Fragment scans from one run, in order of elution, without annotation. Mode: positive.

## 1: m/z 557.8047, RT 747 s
[158.9944, 49], [226.9959, 65], [227.2422, 45], [266.0161, 45], [279.2471, 1000], [280.2546, 138], [315.2476, 48], [322.0526, 44], [342.3398, 48], [352.9670, 82], [357.2122, 43], [516.4242, 58], [545.5951, 46], [555.4687, 57]

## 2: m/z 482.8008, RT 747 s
[127.1685, 288], [209.0845, 215], [210.2628, 220], [226.9965, 480], [256.3240, 316], [259.9673, 345], [287.2081, 237], [291.2823, 260], [349.2660, 288], [417.2306, 232], [431.0143, 254], [441.3855, 1000], [442.3811, 452], [444.8792, 220]

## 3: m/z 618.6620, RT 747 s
[226.9916, 226], [315.1184, 1000], [317.1148, 228], [333.1338, 697], [334.1409, 256], [335.1322, 358], [336.1516, 296], [521.3325, 736], [522.3262, 269], [523.3289, 524], [577.4014, 365], [578.3976, 473], [579.3975, 299], [580.4064, 232]

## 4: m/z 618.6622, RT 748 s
[271.1462, 122], [315.1384, 1000], [316.1389, 207], [317.1394, 318], [333.1534, 746], [334.1581, 141], [335.1513, 416], [521.3591, 429], [522.3610, 296], [523.3580, 332], [524.3662, 154], [577.4374, 648], [578.4356, 345], [579.4327, 419]

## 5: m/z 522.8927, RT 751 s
[184.9938, 13], [185.1016, 13], [341.3763, 12], [359.8720, 13], [389.0676, 12], [391.1748, 12], [464.7840, 17], [480.7785, 16], [516.1389, 13], [519.8629, 40], [520.1486, 18], [520.6151, 12], [520.8699, 37], [522.8904, 1000]

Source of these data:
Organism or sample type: Cyanobacteria
Mass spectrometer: maXis
Preparation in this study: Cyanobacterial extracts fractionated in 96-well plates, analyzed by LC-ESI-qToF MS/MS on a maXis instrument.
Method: LC-ESI-qToF MS/MS, maXis
Dataset: Cyanobacteria
